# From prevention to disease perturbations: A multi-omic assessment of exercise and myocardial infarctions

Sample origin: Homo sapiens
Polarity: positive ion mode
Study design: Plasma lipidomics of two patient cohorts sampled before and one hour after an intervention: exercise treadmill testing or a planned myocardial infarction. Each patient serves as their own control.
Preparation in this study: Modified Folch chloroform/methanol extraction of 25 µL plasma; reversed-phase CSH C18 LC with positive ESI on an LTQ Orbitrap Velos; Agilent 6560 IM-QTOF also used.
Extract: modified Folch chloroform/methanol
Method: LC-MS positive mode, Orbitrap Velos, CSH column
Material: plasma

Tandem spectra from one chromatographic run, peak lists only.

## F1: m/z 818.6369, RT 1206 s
184.0504;367,675.8984;20,690.2579;36,758.5801;90,759.5853;430,760.6376;999

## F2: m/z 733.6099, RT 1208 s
184.0371;999,185.0409;166,714.6102;140,715.7128;39

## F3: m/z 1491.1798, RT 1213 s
713.5972;21,731.6176;581,732.6121;180,745.6549;30,760.6184;882,761.5673;277,774.6282;93,775.6134;31,943.6565;999,944.5875;407

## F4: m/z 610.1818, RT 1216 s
147.0656;72,149.0448;112,221.0843;343,239.0949;69,266.9989;167,281.0511;242,285.0095;161,299.0617;96,326.9660;37,344.9766;28,355.0699;999,400.9845;171,415.0367;110,418.9949;28,489.0554;23

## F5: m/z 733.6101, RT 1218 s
184.0484;999,185.0260;174,714.6010;144,715.6096;44

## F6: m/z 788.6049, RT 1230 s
184.0690;999,185.0534;259,186.0428;106

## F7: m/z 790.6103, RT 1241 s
124.9997;42,184.0732;999,185.0768;410,186.0775;439,187.0810;90

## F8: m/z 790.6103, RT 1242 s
184.0179;999,185.0450;482,186.0460;472,187.0721;135,188.0714;30

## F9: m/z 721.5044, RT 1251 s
184.0921;267,280.3168;72,575.6317;28,581.4551;144,597.6058;46,598.5447;26,607.4135;86,663.4235;999,664.3829;82,704.6741;27,705.5803;123

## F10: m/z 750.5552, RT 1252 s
112.0404;51,155.8674;57,184.0732;999,185.0766;169,186.0773;88,187.0852;54,199.8707;65,213.0310;55,225.8481;53,266.1039;63,401.7889;57,439.1872;64,440.1869;65,495.2368;181,597.6358;55,710.6110;66,711.1013;66

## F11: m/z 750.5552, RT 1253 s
184.0558;999,185.0823;121,359.2818;136,361.3818;151,364.2916;454,387.2924;164,390.2896;426,392.3481;420,604.7504;40,609.6741;192,625.6174;542,626.5984;686,652.6084;37,663.5572;459,664.5867;93,706.5419;56,707.6006;58,732.6639;114

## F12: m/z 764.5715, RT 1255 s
184.1330;78,343.2510;40,361.2272;144,378.3076;919,387.3912;389,404.3915;999,459.2889;53,479.3347;116,480.3364;67,623.6311;182,663.5338;311,664.3580;42,665.4779;63,720.7244;75,746.6313;274,747.3113;55,755.5858;49,761.4268;40

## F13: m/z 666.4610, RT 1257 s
440.2057;113,441.2098;207,442.2120;140,495.2657;36,496.2692;323,497.2720;999,498.2746;949,552.3336;68,553.3350;396,554.3381;654,609.3957;48,610.3991;152

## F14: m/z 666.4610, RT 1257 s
552.3601;21,553.3767;95,554.3623;124,608.5881;68,609.5045;406,610.4194;999,611.0360;32

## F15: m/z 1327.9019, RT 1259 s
383.2068;47,439.3195;65,440.2802;95,441.2445;35,495.2946;241,496.2065;228,497.3035;65,551.4709;145,552.3618;178,553.4552;37,607.4330;136,608.4682;418,609.3614;191,663.4656;511,664.4357;999,665.5491;502,1036.7052;27,1268.1122;21

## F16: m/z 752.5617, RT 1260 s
184.1767;22,363.2795;110,364.2449;41,389.3671;39,390.3151;375,391.2687;77,392.4185;25,611.5042;999,627.5215;75,663.6958;40,664.5930;60,708.5892;26,733.5299;35,734.6487;76

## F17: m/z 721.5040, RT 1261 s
184.0107;999,185.1732;393,186.0882;248,187.1056;32,280.1512;123,468.7844;47,480.5576;166,537.7724;41,570.7098;77,596.5891;73,663.4457;471

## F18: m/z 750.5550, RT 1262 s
184.0649;277,361.2322;106,364.1728;67,390.3167;999,392.4042;57,464.3639;75,465.6943;33,603.5095;38,609.5455;67,625.4841;222,626.5513;241,662.7473;34,663.4479;370,664.3990;211,677.8171;34,691.6886;40,707.6235;142,732.5704;188

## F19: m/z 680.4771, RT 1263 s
353.7260;42,391.2662;25,395.2758;26,464.7188;39,620.6069;50,624.3781;51,644.6088;125,645.4534;36,663.4067;999

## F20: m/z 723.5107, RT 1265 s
125.0003;29,184.0732;999,185.0766;260,186.0776;124,212.1350;22,552.3365;22,607.3726;32,625.5288;30

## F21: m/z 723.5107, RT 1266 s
184.0529;999,185.1339;310,186.1195;212,439.2858;30,443.2004;32,598.6932;69,599.5895;221,603.7249;42,607.4629;56,608.5306;72,625.5563;917,663.4750;338,664.5170;240,685.5462;49,694.0146;105,694.6310;44,705.4742;161,706.5140;129

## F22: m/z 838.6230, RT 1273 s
183.9925;999,185.0362;129,654.5309;33,777.6672;57,778.5361;254,779.5240;48

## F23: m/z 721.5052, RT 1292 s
184.0733;999,185.0768;127,598.5485;46

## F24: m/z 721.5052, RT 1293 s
184.0219;999,185.0951;62,575.5908;30,580.6188;28,596.5395;36,597.6025;130,659.5191;27,662.5803;174,663.4497;31,675.3821;25,686.0593;34,703.5054;131,704.5272;43

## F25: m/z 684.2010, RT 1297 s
147.0656;122,149.0448;189,207.0324;128,221.0842;387,223.0638;47,225.0429;178,239.0948;74,266.2840;88,266.9988;105,281.0510;176,285.0094;105,299.0616;65,341.0175;999,355.0699;539,359.0283;425,400.9844;156,429.0883;298,475.0033;61

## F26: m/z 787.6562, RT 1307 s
184.0258;999,185.0311;270,186.0961;99,769.6480;221

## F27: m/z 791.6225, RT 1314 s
124.9997;44,184.0734;999,185.0769;336,186.0777;229,187.0812;28

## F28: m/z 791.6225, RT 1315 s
184.0368;999,185.0403;320,186.0337;215,187.1013;26,576.7343;22,761.9902;123

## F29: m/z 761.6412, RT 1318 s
184.0558;999,184.9887;179,742.6131;165,743.6304;42

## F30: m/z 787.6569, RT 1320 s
184.0249;999,184.9755;280,186.0462;97,769.6039;288

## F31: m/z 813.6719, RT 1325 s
184.0604;999,185.0474;254,186.0183;97,795.7189;350

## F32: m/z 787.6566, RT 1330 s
184.0693;999,185.0595;237,186.0434;80,663.6666;28,769.7521;196

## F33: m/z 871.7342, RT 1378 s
111.9290;130,156.9573;120,171.8899;133,184.0734;310,288.1254;128,326.9245;139,354.2669;148,362.2794;139,427.7293;126,452.8907;138,557.0621;133,573.7114;124,619.8622;178,633.3673;196,654.2763;138,688.5349;999,752.3770;135,839.7535;148

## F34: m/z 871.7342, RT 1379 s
633.4693;107,686.4329;48,687.7538;121,688.5413;999,748.5721;32,811.9838;89,812.6239;477,813.6963;29,823.9222;23,825.6447;47,836.6789;40,852.9662;26,854.0546;42,854.7064;37,863.1694;22

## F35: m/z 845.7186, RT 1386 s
184.0049;824,460.3345;240,461.4524;440,521.6816;137,531.1689;236,607.4528;462,630.5864;331,631.6436;273,635.5190;365,660.6978;144,662.6203;323,786.5974;572,807.5172;241,809.7501;340,815.9352;582,816.8147;263,827.9003;999,836.3176;752

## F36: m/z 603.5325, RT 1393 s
135.0836;89,137.0968;20,149.1283;82,151.1645;47,163.1170;46,177.0934;25,247.2237;247,265.2307;999,303.2311;22,321.2617;188,323.3776;25,339.2765;429,511.4903;55,529.4702;292,547.5298;73,585.5550;40,603.5270;944

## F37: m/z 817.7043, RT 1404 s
183.9872;999,184.9929;270,186.1175;82,757.5701;78,758.5759;111,773.5621;26,774.5240;67,787.6443;34,788.6414;37,798.8144;92,799.6918;177

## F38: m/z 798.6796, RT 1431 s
124.9996;37,184.0731;999,185.0767;108,264.2679;47,615.6284;39

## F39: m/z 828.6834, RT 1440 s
183.9936;999,184.9345;21,511.4877;27,566.4481;21,575.3898;20,576.5103;22,632.5840;64,633.7145;76,634.7045;23,687.6244;20,768.6322;37,798.2921;564,799.2028;167,810.6471;35,818.9257;36,828.6739;48

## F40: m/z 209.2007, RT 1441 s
100.1135;91,139.0840;268,149.0071;999,153.1038;35,167.0117;598,182.1891;318,191.0250;832

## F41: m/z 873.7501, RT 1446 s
540.4745;66,557.5397;62,599.4620;143,634.4327;81,635.4627;540,688.4401;58,690.5940;527,757.3541;55,813.7399;88,814.5884;405,815.7375;115,837.7347;999,838.7649;646,839.7567;125,844.3344;203,855.0305;249,855.7677;886,856.6729;174

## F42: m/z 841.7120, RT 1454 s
184.0462;999,517.6683;46,518.5317;21,632.7662;23,646.7454;41,647.7798;33,717.7392;34,764.6129;40,780.6720;80,781.6596;425,782.7483;149,794.6282;61,811.3620;93,812.3837;188,823.7421;309

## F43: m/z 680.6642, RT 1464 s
131.8517;141,134.0063;102,223.1132;117,265.8597;128,294.2791;177,298.3112;249,312.1670;134,312.2911;142,331.1630;105,336.0960;142,368.3940;170,378.2768;116,411.1153;120,422.4066;131,471.0826;116,662.6465;999

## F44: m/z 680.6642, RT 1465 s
311.2485;24,312.2336;22,330.3769;26,381.1803;31,422.4702;26,567.3843;24,568.2964;44,578.2723;20,604.5798;135,620.5300;34,622.6234;245,623.4701;42,624.4842;108,644.6407;64,645.5301;58,662.6238;999,663.6106;270

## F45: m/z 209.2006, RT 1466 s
139.0827;299,149.0116;999,153.1721;40,167.0177;547,182.2072;310,190.9597;853

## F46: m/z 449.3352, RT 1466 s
85.0642;396,141.1045;999,142.1799;761,143.1768;273,149.0645;135,289.1150;367,290.1999;922,291.2431;882,293.0890;107,307.3383;119,308.2627;225,309.2007;569,336.9520;102,389.3398;84,393.2061;159,431.3325;477,433.0049;168,440.4943;99

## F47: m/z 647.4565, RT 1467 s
147.1170;11,189.1641;10,291.1149;9,347.1776;53,348.1809;10,385.2298;19,403.2403;15,441.2925;150,442.2954;42,591.3970;38,592.4008;15,647.4591;999

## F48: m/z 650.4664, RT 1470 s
347.6532;27,349.8496;57,386.4391;126,387.7892;115,441.7569;355,443.3710;999,444.4456;51,481.3905;24,536.5730;20,537.4921;35,592.7926;191,593.5416;585,594.4769;48

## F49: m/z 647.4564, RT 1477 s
329.1564;11,347.2007;39,385.2198;61,441.3126;520,535.3369;12,591.4136;190,647.4506;999

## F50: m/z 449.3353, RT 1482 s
95.0848;132,118.8425;131,149.0224;459,150.0145;105,150.0261;273,152.1859;118,156.9846;124,207.0263;132,302.1833;131,350.3776;999,351.3821;496,405.9058;111

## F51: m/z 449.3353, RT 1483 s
85.0979;265,99.0939;340,141.0825;999,142.1531;789,149.0457;86,289.2189;332,290.2115;796,291.1246;908,308.1914;336,309.2391;347,319.0366;94,350.3787;326,389.2311;83,391.0978;113,392.0699;98,393.0624;256,431.3776;519,440.9015;83

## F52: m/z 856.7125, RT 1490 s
183.9962;999,545.4360;36,594.4381;37,598.5268;25,599.4920;60,715.6800;43,791.5085;48,796.6315;60,797.5911;24,821.6673;34,837.7272;48,838.7212;54,839.6464;33

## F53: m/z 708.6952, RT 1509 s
369.4418;20,411.4647;76,456.3644;21,581.4476;40,582.4731;38,632.6359;821,650.6271;999,651.2845;32,651.9164;50,663.5088;86,672.8596;22,673.7006;86,689.7246;22,690.7202;152,691.5681;158

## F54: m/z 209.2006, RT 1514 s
139.1299;232,149.0072;999,153.1776;40,167.0309;471,182.2317;285,191.0268;833

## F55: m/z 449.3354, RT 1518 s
108.1473;174,124.1201;223,149.0236;999,150.0261;636,151.0281;303,221.1687;229,231.9776;191,246.2366;199,250.9703;169,288.2806;176,289.0460;415,307.0554;431,321.2079;223,327.0862;202,373.3661;198,377.8008;184

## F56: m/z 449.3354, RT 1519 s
85.1133;351,86.1215;164,149.0501;80,289.0489;499,290.1242;999,291.1482;918,293.0249;61,307.0634;70,308.2022;290,309.2502;287,389.2152;117,390.2307;77,391.1196;177,393.1222;171,407.3625;238,413.0710;118,431.3101;486,432.2330;115

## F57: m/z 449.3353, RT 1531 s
113.9468;243,149.0226;999,150.0265;877,167.9500;270,207.9516;271,230.2410;246,232.9850;322,237.0589;290,244.0938;290,250.9917;295,289.0458;621,307.0566;538,391.0827;251,412.8668;306

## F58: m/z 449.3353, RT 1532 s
85.1022;324,99.0888;240,100.0987;137,141.1605;999,142.1802;759,149.0221;89,289.0973;371,290.1512;927,291.1671;991,293.0070;85,307.2594;114,308.1872;274,309.2160;268,389.2029;176,390.9598;196,391.9952;100,393.0826;196,431.3188;399

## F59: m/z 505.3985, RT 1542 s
253.0563;429,263.1942;174,268.9153;82,281.1363;136,343.1310;68,393.3861;75,417.1226;82,419.7277;83,420.8073;103,445.3011;153,446.4254;87,447.2033;185,463.4809;68,469.0897;72,469.9574;84,487.3029;510,488.2285;190,496.9301;999

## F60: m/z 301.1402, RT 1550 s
108.9599;50,158.1154;53,165.0931;64,167.0379;58,189.1429;44,202.2160;46,215.0349;44,226.2339;72,227.1045;77,240.2556;90,243.0381;59,245.1401;999,272.2852;120,283.2138;178

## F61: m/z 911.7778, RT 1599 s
910.6611;999,910.9459;7,911.0272;9,911.0892;6,911.1979;9,911.3602;9,911.4551;5,911.6623;736

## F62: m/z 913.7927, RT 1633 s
96.0896;542,118.8596;620,163.8801;564,215.2098;491,215.7833;597,227.2274;580,256.2856;675,327.2899;653,342.9922;514,435.7344;608,591.5327;999,623.5011;559,906.2571;715

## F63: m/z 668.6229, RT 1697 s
233.0979;26,369.3118;407,370.2860;999,371.3604;988,568.7706;47,591.6238;28,650.4412;21,651.4990;89

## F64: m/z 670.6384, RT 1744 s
283.1894;205,301.1855;196,302.2461;64,303.2542;999,312.3112;63,370.3169;324,371.4235;455,397.2368;67,443.3193;103,457.3053;79,551.5869;80,555.3607;101,610.3632;84,611.3727;141,612.6172;188,625.4139;69,652.0967;179,653.2067;600

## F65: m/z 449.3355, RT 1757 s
99.1309;252,141.1781;669,142.0994;766,149.0341;106,289.2127;320,290.1762;778,291.1956;828,308.1258;401,309.1558;421,380.8880;87,389.1323;207,391.0515;165,393.1786;118,405.1744;89,431.4075;487,432.3979;130,440.8203;110,449.3398;999

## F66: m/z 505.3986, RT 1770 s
249.2072;162,253.0064;133,329.1875;154,375.2254;109,388.9821;167,418.4088;116,420.0517;268,421.0457;148,444.9955;283,445.9864;89,447.3067;635,460.1178;95,461.2678;106,464.7702;90,469.2018;138,487.4334;668,488.5527;222,497.0382;999

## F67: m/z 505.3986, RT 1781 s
252.9189;114,315.1934;78,363.0280;76,387.2093;100,389.3140;99,420.0839;87,421.0904;168,428.2058;97,445.4026;192,446.5298;145,447.2523;381,462.1845;150,463.2065;146,486.4832;112,487.4341;655,488.4519;317,496.8254;999,497.4698;195

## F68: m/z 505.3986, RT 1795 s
253.1122;149,335.0720;87,362.2789;113,387.0741;126,389.3344;174,393.4010;93,429.2689;120,445.1569;227,446.1966;175,447.1312;371,447.7750;95,462.8443;176,469.3835;182,483.0551;88,487.3993;802,488.3741;287,496.2631;89,497.0723;999

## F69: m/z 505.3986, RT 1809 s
253.0097;104,262.1306;74,375.2639;99,386.8528;157,387.9272;91,393.1714;77,420.9553;141,423.2189;92,436.9439;104,445.1295;389,446.0955;111,447.1644;717,459.3743;99,469.2624;184,473.3866;92,487.1956;657,488.1667;218,496.8959;999

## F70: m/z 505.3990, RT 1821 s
253.0687;133,386.9151;199,389.0839;151,389.9988;147,393.1385;124,423.1841;219,429.4339;124,445.2004;359,446.2112;196,447.1465;590,448.0750;167,463.0139;115,469.2647;120,486.5615;187,487.4557;999,488.3088;229,496.8679;954,497.4919;566

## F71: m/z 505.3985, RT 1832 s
252.9838;149,280.1725;120,329.2055;148,341.3195;117,386.9933;147,419.9274;177,420.8383;160,422.9739;160,429.3524;140,445.1068;348,446.0829;184,447.0997;371,470.2617;120,486.7482;129,487.5088;270,488.3973;157,496.8547;999,497.5796;211

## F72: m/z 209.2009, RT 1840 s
100.1261;68,139.0965;293,149.0648;999,152.1145;30,153.1434;44,167.0454;508,182.1948;269,190.9846;792

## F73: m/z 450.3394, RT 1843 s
141.1765;206,290.2733;210,291.1353;333,292.1206;167,334.0163;183,363.8557;144,365.1459;360,365.9038;149,369.0195;374,389.8188;259,391.1072;519,392.1132;785,393.0248;299,403.9477;175,406.3161;137,432.2817;999,433.3667;182,441.8913;142

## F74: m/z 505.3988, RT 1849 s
329.3890;133,343.1472;63,387.0313;85,420.0291;69,420.9245;120,423.3450;70,443.9243;82,445.1087;148,445.9302;81,447.1032;388,448.0734;67,461.1503;68,463.1527;113,469.2467;100,486.6692;129,487.4496;443,488.3342;248,496.9747;999
